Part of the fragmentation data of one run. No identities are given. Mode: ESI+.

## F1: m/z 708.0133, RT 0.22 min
{"peaks": [[90.976, 110], [96.920, 102], [158.962, 217], [169.984, 130], [203.052, 125], [216.921, 151], [226.950, 285], [232.896, 160], [267.042, 332], [280.092, 137], [283.021, 123], [365.105, 1000], [366.107, 166], [429.096, 131], [527.157, 801], [528.158, 166], [705.180, 212], [706.191, 101]]}

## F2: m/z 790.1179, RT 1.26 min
{"peaks": [[83.020, 135], [169.094, 1000], [170.098, 88], [644.010, 289], [645.014, 41]]}

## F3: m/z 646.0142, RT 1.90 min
{"peaks": [[337.104, 125], [644.010, 1000], [646.022, 53]]}

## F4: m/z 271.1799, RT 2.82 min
{"peaks": [[114.065, 62], [140.081, 75], [167.073, 1000], [168.075, 174], [182.094, 583], [183.099, 160], [202.114, 45], [206.164, 66], [224.167, 48], [234.156, 65], [252.172, 125]]}

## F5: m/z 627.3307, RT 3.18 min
{"peaks": [[542.013, 41], [567.298, 1000], [568.305, 300], [569.296, 62], [624.034, 484], [625.032, 121]]}

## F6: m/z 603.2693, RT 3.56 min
{"peaks": [[209.048, 46], [227.059, 539], [228.063, 71], [245.069, 568], [246.073, 63], [263.080, 330], [264.084, 33], [415.163, 1000], [416.165, 187], [417.170, 49]]}

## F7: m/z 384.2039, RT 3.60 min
{"peaks": [[149.058, 39], [161.063, 32], [360.187, 30], [381.704, 45], [384.203, 1000]]}

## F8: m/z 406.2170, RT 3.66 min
{"peaks": [[89.059, 31], [133.086, 26], [177.108, 13], [233.075, 26], [403.210, 19], [403.709, 16], [404.208, 25], [406.216, 1000]]}

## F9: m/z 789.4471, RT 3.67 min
{"peaks": [[499.200, 13], [789.446, 1000]]}

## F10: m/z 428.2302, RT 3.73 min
{"peaks": [[105.032, 202], [145.015, 79], [149.056, 79], [207.052, 88], [230.069, 349], [232.061, 81], [233.075, 173], [240.117, 46], [267.051, 111], [286.111, 46], [355.108, 58], [425.214, 59], [425.723, 51], [428.230, 1000]]}

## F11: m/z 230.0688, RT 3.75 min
{"peaks": [[77.038, 116], [95.048, 43], [100.990, 66], [105.032, 798], [106.036, 47], [117.000, 77], [145.017, 108], [147.982, 134], [149.059, 245], [160.990, 1000], [161.993, 64], [163.027, 36], [165.994, 97], [179.000, 625], [180.002, 36], [184.004, 42], [197.011, 329], [215.022, 105]]}

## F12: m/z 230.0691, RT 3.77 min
{"peaks": [[77.038, 70], [105.032, 1000], [145.086, 54], [147.979, 79], [149.059, 210], [150.061, 68], [160.989, 755], [165.994, 88], [179.000, 385], [197.011, 297], [213.054, 54], [215.025, 120]]}

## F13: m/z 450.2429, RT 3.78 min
{"peaks": [[133.086, 37], [145.016, 20], [149.057, 19], [196.084, 24], [233.077, 54], [447.239, 44], [447.740, 19], [450.242, 1000]]}

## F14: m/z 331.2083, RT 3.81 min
{"peaks": [[149.059, 61], [165.088, 38], [329.194, 159], [331.208, 1000]]}

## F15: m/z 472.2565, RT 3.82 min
{"peaks": [[133.085, 7], [181.047, 8], [205.078, 8], [233.074, 10], [261.113, 15], [263.125, 8], [264.136, 8], [469.248, 41], [469.745, 34], [470.248, 9], [472.256, 1000]]}

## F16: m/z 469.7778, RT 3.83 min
{"peaks": [[133.086, 406], [144.077, 604], [261.108, 1000], [450.214, 417], [468.258, 465]]}

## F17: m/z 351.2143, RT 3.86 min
{"peaks": [[333.208, 51], [351.213, 1000]]}

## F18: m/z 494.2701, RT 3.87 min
{"peaks": [[89.059, 24], [133.086, 12], [233.075, 9], [435.200, 10], [491.267, 26], [491.766, 20], [492.268, 13], [494.269, 1000]]}

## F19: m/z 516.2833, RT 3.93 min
{"peaks": [[89.058, 70], [124.079, 90], [133.085, 100], [175.145, 54], [177.111, 109], [193.158, 108], [211.166, 75], [277.100, 63], [516.282, 1000]]}

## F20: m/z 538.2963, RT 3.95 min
{"peaks": [[89.060, 12], [133.084, 10], [144.077, 6], [177.108, 11], [535.289, 24], [538.295, 1000]]}

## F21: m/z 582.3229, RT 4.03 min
{"peaks": [[89.059, 9], [133.084, 15], [177.110, 10], [217.085, 9], [315.073, 7], [579.309, 16], [579.814, 7], [582.322, 1000]]}

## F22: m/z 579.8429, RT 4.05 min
{"peaks": [[89.060, 332], [102.068, 380], [124.080, 313], [133.086, 1000], [146.095, 211], [175.098, 203], [177.110, 345], [337.104, 305]]}

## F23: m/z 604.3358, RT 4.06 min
{"peaks": [[89.058, 10], [133.083, 8], [144.077, 7], [166.089, 5], [177.112, 11], [601.324, 16], [601.826, 10], [604.336, 1000]]}

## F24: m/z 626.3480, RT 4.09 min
{"peaks": [[541.008, 52], [622.034, 35], [623.032, 711], [624.036, 165], [626.349, 1000]]}

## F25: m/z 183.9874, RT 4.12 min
{"peaks": [[108.002, 337], [122.004, 252], [123.007, 36], [124.000, 34], [130.040, 68], [138.968, 67], [165.976, 1000], [166.980, 151], [167.969, 51]]}

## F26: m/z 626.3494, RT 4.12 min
{"peaks": [[133.086, 39], [478.994, 37], [541.009, 111], [559.025, 35], [622.027, 38], [623.032, 1000], [624.033, 310], [626.351, 128]]}

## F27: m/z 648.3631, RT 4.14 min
{"peaks": [[102.067, 24], [133.084, 33], [337.102, 154], [648.361, 1000]]}

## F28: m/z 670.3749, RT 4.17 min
{"peaks": [[166.090, 26], [177.110, 28], [622.022, 26], [667.376, 27], [670.375, 1000]]}

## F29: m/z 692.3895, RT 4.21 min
{"peaks": [[133.083, 91], [351.214, 61], [622.031, 51], [692.389, 1000]]}

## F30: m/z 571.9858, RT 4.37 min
{"peaks": [[365.139, 121], [569.974, 158], [570.314, 136], [571.986, 1000]]}

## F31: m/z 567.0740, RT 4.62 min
{"peaks": [[87.043, 31], [89.060, 100], [133.085, 41], [160.990, 58], [258.103, 37], [261.108, 1000], [262.112, 182], [295.085, 46], [296.087, 30], [333.170, 45], [399.116, 85], [565.366, 39]]}

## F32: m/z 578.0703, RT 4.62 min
{"peaks": [[133.087, 32], [261.108, 557], [262.111, 79], [337.104, 1000], [338.106, 140], [339.113, 38]]}

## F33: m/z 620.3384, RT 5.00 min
{"peaks": [[125.990, 46], [289.943, 43], [311.948, 37], [331.954, 82], [351.963, 73], [353.957, 40], [393.970, 165], [395.967, 46], [413.978, 106], [415.971, 119], [455.989, 167], [457.981, 47], [475.995, 205], [477.990, 369], [478.989, 43], [540.006, 1000], [541.009, 107], [558.016, 292]]}

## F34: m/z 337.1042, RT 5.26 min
{"peaks": [[100.993, 60], [160.993, 59], [317.210, 184], [318.215, 80], [335.218, 1000], [337.106, 176]]}

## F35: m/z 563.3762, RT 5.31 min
{"peaks": [[561.345, 20], [563.378, 1000]]}

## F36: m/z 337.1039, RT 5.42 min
{"peaks": [[79.057, 49], [269.133, 242], [270.138, 57], [335.219, 1000]]}

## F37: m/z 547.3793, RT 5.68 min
{"peaks": [[337.107, 99], [545.354, 116], [547.379, 1000]]}

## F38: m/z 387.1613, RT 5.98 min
{"peaks": [[136.921, 1000], [138.918, 92], [154.931, 654], [172.944, 131], [243.164, 54], [305.108, 285], [323.120, 197], [341.130, 124]]}

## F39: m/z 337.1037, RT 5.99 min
{"peaks": [[335.219, 102], [337.102, 1000]]}

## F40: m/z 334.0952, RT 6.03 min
{"peaks": [[105.032, 795], [106.036, 69], [149.059, 1000], [150.062, 106], [160.990, 493], [161.994, 32], [179.000, 310], [197.011, 176], [215.021, 63], [249.043, 70], [267.053, 52]]}

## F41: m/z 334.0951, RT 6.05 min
{"peaks": [[77.038, 30], [105.032, 757], [106.036, 51], [149.058, 1000], [150.062, 104], [160.990, 464], [161.994, 34], [179.001, 312], [197.011, 171], [215.021, 62], [249.043, 65], [267.054, 51]]}

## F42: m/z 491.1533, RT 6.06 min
{"peaks": [[105.032, 636], [106.036, 54], [149.059, 949], [150.062, 103], [160.990, 200], [179.001, 148], [197.011, 79], [249.042, 128], [267.053, 103], [327.054, 41], [334.095, 1000], [335.098, 120], [353.069, 40], [371.080, 263], [372.084, 62], [389.092, 57], [475.107, 624], [476.109, 183]]}

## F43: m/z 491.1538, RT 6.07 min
{"peaks": [[105.032, 710], [106.035, 66], [149.059, 1000], [150.063, 104], [160.990, 221], [179.001, 135], [197.011, 97], [249.042, 132], [267.055, 123], [285.065, 44], [334.095, 951], [335.098, 103], [353.071, 47], [371.079, 246], [372.083, 65], [389.089, 68], [475.107, 607], [476.109, 168]]}

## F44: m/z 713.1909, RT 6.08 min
{"peaks": [[160.990, 45], [249.042, 33], [337.104, 406], [338.107, 112], [339.112, 30], [361.230, 46], [371.081, 99], [399.075, 1000], [400.079, 193], [401.077, 38], [417.085, 248], [418.090, 36]]}

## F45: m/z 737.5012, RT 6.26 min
{"peaks": [[674.297, 18], [734.322, 19], [735.347, 11], [737.504, 1000]]}

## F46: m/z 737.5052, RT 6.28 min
{"peaks": [[240.086, 15], [437.185, 12], [734.317, 20], [735.325, 19], [735.491, 12], [737.502, 1000]]}

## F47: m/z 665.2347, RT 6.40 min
{"peaks": [[89.058, 30], [133.084, 65], [335.125, 58], [337.103, 958], [338.109, 207], [351.118, 1000], [352.124, 141], [650.622, 55], [661.877, 47], [662.120, 65], [662.393, 65], [663.422, 166]]}

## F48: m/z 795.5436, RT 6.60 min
{"peaks": [[365.136, 63], [451.172, 28], [793.455, 20], [795.544, 1000]]}

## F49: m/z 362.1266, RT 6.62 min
{"peaks": [[105.032, 1000], [106.036, 89], [160.990, 234], [163.074, 475], [164.078, 35], [179.001, 206], [197.010, 90], [215.022, 39]]}

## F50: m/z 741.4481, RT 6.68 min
{"peaks": [[171.102, 172], [319.194, 183], [371.164, 341], [372.158, 170], [649.218, 166], [681.424, 1000], [682.424, 401]]}

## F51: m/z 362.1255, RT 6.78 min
{"peaks": [[105.032, 1000], [106.036, 74], [160.990, 301], [163.074, 443], [164.078, 36], [179.000, 218], [197.010, 122], [215.021, 57], [243.097, 127]]}

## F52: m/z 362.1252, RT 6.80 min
{"peaks": [[77.037, 38], [105.032, 1000], [106.035, 100], [160.989, 236], [163.073, 400], [164.077, 70], [179.000, 195], [197.010, 101], [215.020, 31], [243.098, 146]]}

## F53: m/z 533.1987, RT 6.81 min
{"peaks": [[105.032, 762], [106.035, 125], [149.057, 203], [160.989, 168], [163.073, 1000], [164.077, 161], [178.999, 84], [215.022, 53], [301.107, 177], [362.125, 335], [363.127, 52], [381.099, 342], [382.100, 89], [399.108, 319], [503.136, 712], [504.140, 195], [521.143, 77], [531.362, 86]]}

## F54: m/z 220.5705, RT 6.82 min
{"peaks": [[77.038, 152], [105.032, 643], [147.982, 162], [160.989, 1000], [165.992, 57], [179.000, 559], [180.006, 41], [197.011, 226], [198.017, 48]]}

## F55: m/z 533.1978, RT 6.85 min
{"peaks": [[105.032, 948], [106.036, 78], [160.990, 196], [163.074, 1000], [164.077, 104], [179.001, 107], [283.025, 58], [301.035, 63], [301.106, 214], [362.125, 434], [363.131, 80], [381.100, 449], [382.103, 119], [399.109, 356], [503.134, 866], [504.141, 242], [521.148, 159], [522.147, 68]]}

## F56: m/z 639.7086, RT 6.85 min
{"peaks": [[89.058, 18], [121.066, 12], [133.084, 37], [144.074, 12], [177.109, 20], [221.137, 11], [247.201, 22], [320.196, 10], [338.205, 15], [343.222, 24], [365.132, 25], [407.203, 11], [495.254, 13], [636.430, 11], [637.369, 62], [637.699, 61], [638.031, 53], [639.705, 1000]]}

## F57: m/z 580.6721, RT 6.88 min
{"peaks": [[89.059, 18], [102.067, 9], [121.063, 15], [133.084, 33], [144.075, 10], [177.111, 25], [247.204, 10], [291.232, 8], [363.175, 8], [407.202, 14], [451.228, 15], [495.251, 9], [539.287, 7], [578.363, 35], [578.664, 96], [578.862, 21], [578.997, 71], [580.669, 1000]]}

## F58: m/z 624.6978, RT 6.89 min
{"peaks": [[477.989, 45], [540.004, 112], [558.014, 37], [622.027, 1000], [623.030, 184], [624.696, 156]]}

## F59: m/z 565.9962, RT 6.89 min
{"peaks": [[89.058, 28], [102.067, 9], [121.063, 21], [133.085, 46], [144.075, 14], [147.078, 9], [165.090, 13], [166.089, 10], [177.111, 10], [247.203, 11], [277.094, 9], [407.202, 17], [451.227, 18], [495.253, 16], [537.294, 10], [563.988, 121], [564.322, 101], [565.994, 1000]]}

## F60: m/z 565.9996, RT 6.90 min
{"peaks": [[89.059, 29], [102.067, 11], [121.064, 21], [133.085, 33], [144.077, 11], [177.112, 18], [233.068, 10], [247.207, 19], [271.152, 11], [375.196, 10], [407.204, 17], [451.229, 14], [495.257, 18], [507.281, 12], [563.404, 13], [563.991, 118], [564.326, 95], [565.998, 1000]]}

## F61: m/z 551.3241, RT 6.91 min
{"peaks": [[89.059, 29], [121.064, 18], [133.085, 26], [144.076, 11], [177.112, 17], [233.069, 14], [243.120, 11], [247.206, 11], [271.152, 10], [375.202, 10], [407.205, 25], [451.230, 19], [495.255, 14], [507.270, 10], [539.285, 10], [549.318, 143], [549.652, 107], [551.323, 1000]]}

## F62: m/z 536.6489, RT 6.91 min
{"peaks": [[89.059, 41], [121.063, 30], [124.081, 21], [133.085, 44], [144.074, 15], [147.081, 16], [177.111, 23], [199.092, 14], [247.205, 20], [363.178, 14], [407.207, 18], [451.231, 34], [495.258, 20], [534.340, 68], [534.641, 182], [534.838, 51], [534.975, 140], [536.646, 1000]]}

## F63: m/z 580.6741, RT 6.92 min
{"peaks": [[89.058, 27], [121.064, 13], [133.086, 24], [144.076, 13], [147.078, 15], [177.112, 19], [233.069, 13], [247.205, 17], [277.092, 14], [407.206, 18], [495.255, 20], [536.650, 14], [536.980, 29], [578.367, 81], [578.668, 119], [578.867, 36], [579.003, 93], [580.672, 1000]]}

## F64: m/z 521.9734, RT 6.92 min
{"peaks": [[89.058, 34], [121.065, 42], [133.085, 50], [177.113, 24], [199.095, 14], [233.070, 33], [243.120, 15], [247.205, 20], [339.291, 17], [407.204, 33], [419.225, 15], [451.230, 38], [463.251, 14], [495.254, 15], [519.376, 29], [519.965, 207], [520.299, 151], [521.971, 1000]]}

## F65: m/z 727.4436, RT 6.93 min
{"peaks": [[89.059, 15], [102.066, 6], [121.064, 8], [124.080, 7], [133.086, 26], [165.090, 6], [177.112, 13], [247.207, 14], [291.234, 10], [724.435, 10], [724.938, 7], [725.438, 6], [727.442, 1000]]}

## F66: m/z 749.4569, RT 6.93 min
{"peaks": [[89.060, 11], [102.067, 6], [121.065, 7], [124.080, 6], [133.086, 21], [177.112, 11], [247.206, 11], [291.233, 9], [746.447, 12], [746.948, 10], [747.450, 6], [749.455, 1000]]}

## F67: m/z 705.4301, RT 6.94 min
{"peaks": [[89.060, 11], [102.067, 5], [121.065, 8], [124.081, 6], [133.086, 25], [177.113, 12], [247.207, 10], [291.234, 10], [702.420, 11], [702.923, 9], [703.423, 5], [705.428, 1000]]}

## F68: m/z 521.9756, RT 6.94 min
{"peaks": [[89.060, 31], [121.065, 34], [133.085, 46], [155.068, 27], [177.112, 32], [189.044, 25], [233.072, 53], [271.153, 28], [277.099, 31], [339.294, 42], [407.211, 40], [495.254, 32], [507.282, 36], [518.386, 27], [519.382, 106], [519.968, 281], [520.299, 213], [521.973, 1000]]}

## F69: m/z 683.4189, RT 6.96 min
{"peaks": [[89.060, 8], [121.065, 6], [133.087, 15], [177.113, 7], [247.208, 9], [291.234, 6], [680.408, 13], [680.911, 8], [683.417, 1000]]}

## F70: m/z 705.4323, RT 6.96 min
{"peaks": [[89.060, 8], [121.065, 6], [133.086, 14], [177.114, 5], [247.209, 6], [365.141, 6], [702.421, 11], [702.924, 7], [705.431, 1000]]}

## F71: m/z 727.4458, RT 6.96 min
{"peaks": [[89.060, 8], [121.065, 6], [133.086, 19], [177.114, 11], [247.208, 7], [291.233, 8], [661.401, 16], [661.905, 10], [683.414, 9], [683.921, 9], [724.438, 12], [724.939, 5], [727.445, 1000]]}

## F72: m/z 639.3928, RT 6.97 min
{"peaks": [[89.060, 10], [121.066, 9], [133.087, 16], [165.092, 5], [177.113, 7], [247.208, 9], [291.234, 7], [596.337, 6], [596.839, 5], [636.382, 14], [636.882, 10], [637.385, 6], [639.391, 1000]]}

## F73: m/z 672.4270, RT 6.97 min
{"peaks": [[89.061, 123], [121.065, 69], [133.086, 194], [144.078, 103], [177.113, 100], [247.207, 129], [291.236, 89], [407.209, 129], [451.235, 142], [495.259, 96], [639.390, 1000], [639.892, 728], [640.394, 302], [640.898, 95], [647.372, 160], [647.878, 106], [669.393, 127], [669.894, 78]]}

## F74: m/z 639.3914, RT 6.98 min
{"peaks": [[89.060, 7], [121.065, 7], [133.086, 16], [247.209, 8], [291.235, 5], [636.380, 17], [636.881, 12], [639.391, 1000]]}

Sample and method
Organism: Homo sapiens
Acquired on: maXis
Study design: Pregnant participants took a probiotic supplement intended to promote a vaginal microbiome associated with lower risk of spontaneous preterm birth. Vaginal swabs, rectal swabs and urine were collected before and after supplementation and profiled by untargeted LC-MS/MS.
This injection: treatment: after probiotic supplement; clinical group: pregnant; material: vaginal swab; method: C18 RP-UHPLC, positive, Bruker maXis Impact
Project: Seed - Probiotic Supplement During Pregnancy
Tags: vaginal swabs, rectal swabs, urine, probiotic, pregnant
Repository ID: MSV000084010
